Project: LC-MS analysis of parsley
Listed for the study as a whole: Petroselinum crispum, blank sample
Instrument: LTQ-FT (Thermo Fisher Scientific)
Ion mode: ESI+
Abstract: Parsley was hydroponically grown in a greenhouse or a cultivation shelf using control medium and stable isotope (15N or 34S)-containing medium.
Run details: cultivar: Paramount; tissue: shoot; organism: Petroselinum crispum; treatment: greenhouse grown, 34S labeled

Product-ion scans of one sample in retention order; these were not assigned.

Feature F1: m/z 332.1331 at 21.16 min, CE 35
'107.935': 2
'152.006': 6
'170.018': 8
'314.133': 100

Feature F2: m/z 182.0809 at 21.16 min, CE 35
'136.001': 25
'164.941': 100

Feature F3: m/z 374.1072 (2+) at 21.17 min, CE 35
'132.036': 20
'165.211': 18
'182.133': 100
'244.928': 8
'251.172': 10
'277.114': 12
'311.650': 16
'327.839': 25
'328.985': 18
'329.818': 11
'347.353': 12
'356.418': 44
'364.752': 9
'542.360': 9

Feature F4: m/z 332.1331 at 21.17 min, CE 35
'151.966': 4
'153.045': 4
'169.990': 5
'171.105': 4
'314.314': 18
'315.131': 100

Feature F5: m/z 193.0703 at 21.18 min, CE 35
'87.016': 4
'117.035': 3
'119.025': 4
'129.071': 10
'135.163': 2
'137.163': 4
'146.845': 100
'156.895': 36
'163.039': 6
'165.126': 4
'174.940': 72
'175.996': 6

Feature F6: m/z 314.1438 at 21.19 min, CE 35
'117.081': 7
'132.084': 3
'134.860': 100
'136.128': 3
'278.102': 6
'278.946': 22
'296.309': 54
'296.972': 52

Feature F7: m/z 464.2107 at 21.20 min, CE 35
'135.886': 6
'164.958': 7
'182.095': 100
'194.955': 3
'283.007': 3
'444.302': 3
'446.118': 4

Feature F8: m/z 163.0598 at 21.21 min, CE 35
'89.046': 4
'98.950': 2
'103.031': 7
'106.961': 24
'115.098': 2
'116.953': 100
'118.989': 4
'121.003': 5
'126.961': 9
'132.920': 3
'134.857': 31
'144.878': 42

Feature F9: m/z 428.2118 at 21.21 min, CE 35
'132.045': 100
'134.941': 4
'136.022': 4
'246.978': 18
'266.078': 4
'294.132': 12
'345.317': 5
'365.767': 10
'368.066': 3
'384.228': 4
'392.009': 6
'397.429': 6
'410.098': 67
'413.089': 3

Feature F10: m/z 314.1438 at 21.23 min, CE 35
'107.998': 2
'116.963': 8
'132.056': 3
'134.903': 100
'136.016': 3
'152.098': 4
'278.257': 10
'278.985': 19
'286.301': 6
'294.895': 4
'295.810': 12

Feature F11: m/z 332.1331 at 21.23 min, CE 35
'152.057': 3
'153.023': 4
'169.988': 4
'171.079': 5
'314.334': 15
'315.126': 100

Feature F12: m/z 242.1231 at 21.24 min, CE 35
'83.984': 6
'128.023': 7
'129.075': 6
'145.060': 6
'168.057': 10
'183.049': 23
'185.146': 6
'196.071': 44
'197.155': 23
'198.053': 14
'201.013': 19
'207.240': 6
'214.137': 17
'224.145': 100

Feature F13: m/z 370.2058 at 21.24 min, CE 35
'132.057': 100
'165.203': 9
'182.044': 3
'208.167': 14
'230.947': 5
'240.297': 3
'249.219': 7
'250.151': 3
'280.188': 4
'307.970': 4
'325.059': 9
'334.867': 6
'341.375': 3
'352.286': 34

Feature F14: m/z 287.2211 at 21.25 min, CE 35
'107.112': 23
'124.103': 26
'125.061': 51
'162.991': 11
'175.174': 19
'189.044': 14
'201.183': 10
'203.010': 72
'223.031': 22
'225.036': 40
'243.059': 22
'259.246': 13
'269.245': 100
'271.790': 10

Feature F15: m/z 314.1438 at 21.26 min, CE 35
'108.066': 2
'116.967': 8
'131.971': 3
'134.891': 100
'136.097': 4
'152.055': 4
'272.872': 2
'277.744': 5
'278.862': 25
'286.206': 8
'294.834': 3
'296.183': 65
'296.804': 60

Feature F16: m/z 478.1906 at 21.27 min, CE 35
'165.053': 14
'182.107': 100
'460.077': 4

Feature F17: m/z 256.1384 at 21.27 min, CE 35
'97.004': 16
'99.092': 11
'114.004': 25
'124.113': 17
'130.051': 20
'155.024': 100
'200.107': 4
'210.080': 6
'212.215': 15
'215.007': 5
'219.151': 4
'220.074': 5
'228.111': 6
'239.116': 85

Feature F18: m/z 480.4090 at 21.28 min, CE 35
'165.120': 26
'182.058': 100
'184.065': 23
'303.672': 9
'324.224': 4
'349.754': 5
'351.241': 13
'375.024': 4
'399.716': 7
'417.146': 5
'439.223': 5
'459.401': 4
'462.032': 60
'463.537': 19

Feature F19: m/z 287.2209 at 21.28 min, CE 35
'106.958': 23
'124.012': 22
'124.909': 54
'163.054': 13
'174.912': 25
'200.766': 11
'202.052': 10
'203.021': 21
'224.983': 31
'227.124': 12
'241.195': 10
'257.103': 10
'268.893': 100
'269.946': 11

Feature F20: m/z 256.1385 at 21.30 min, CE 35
'96.918': 11
'99.043': 5
'114.032': 16
'123.982': 11
'130.088': 10
'155.064': 53
'209.975': 7
'211.011': 3
'212.139': 5
'215.077': 6
'221.152': 2
'228.079': 6
'238.300': 42
'239.086': 100

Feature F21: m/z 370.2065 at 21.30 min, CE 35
'132.048': 100
'136.063': 3
'206.018': 3
'208.060': 13
'239.115': 2
'279.699': 6
'308.033': 8
'324.176': 8
'326.186': 4
'327.327': 3
'328.368': 4
'341.258': 7
'342.407': 6
'352.033': 17

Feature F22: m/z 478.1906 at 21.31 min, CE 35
'135.993': 3
'147.013': 4
'165.041': 20
'182.104': 100
'460.213': 7

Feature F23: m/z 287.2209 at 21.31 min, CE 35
'106.049': 23
'106.939': 44
'124.083': 75
'124.953': 94
'175.046': 25
'203.004': 34
'217.190': 20
'222.962': 18
'224.930': 27
'241.083': 17
'246.171': 30
'268.279': 18
'269.130': 100
'270.104': 20

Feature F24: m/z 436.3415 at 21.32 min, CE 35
'259.872': 3
'279.010': 3
'374.863': 2
'391.172': 100
'392.383': 4
'418.372': 10

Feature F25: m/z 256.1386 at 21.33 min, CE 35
'97.037': 3
'99.017': 4
'114.007': 7
'124.009': 5
'155.040': 29
'194.045': 2
'212.135': 3
'215.096': 3
'238.288': 31
'239.041': 100

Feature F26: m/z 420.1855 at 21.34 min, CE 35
'136.056': 4
'146.943': 2
'165.078': 9
'182.086': 100

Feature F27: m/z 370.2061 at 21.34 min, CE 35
'132.074': 100
'199.944': 2
'208.129': 5
'237.179': 3
'265.049': 3
'325.325': 5
'327.340': 3
'351.958': 8
'353.131': 3

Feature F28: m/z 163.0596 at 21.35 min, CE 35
'84.884': 3
'88.917': 3
'91.005': 2
'98.983': 3
'102.909': 5
'107.005': 17
'114.951': 3
'116.951': 100
'121.064': 5
'126.999': 10
'134.953': 26
'144.970': 38

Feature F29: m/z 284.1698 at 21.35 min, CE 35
'94.915': 39
'104.848': 16
'109.063': 18
'152.037': 37
'157.082': 14
'230.959': 38
'238.048': 20
'239.192': 39
'247.249': 23
'249.099': 54
'265.328': 37
'266.177': 100
'267.149': 46
'269.968': 36

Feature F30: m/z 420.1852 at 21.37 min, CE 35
'136.045': 8
'147.032': 2
'165.039': 15
'182.048': 100
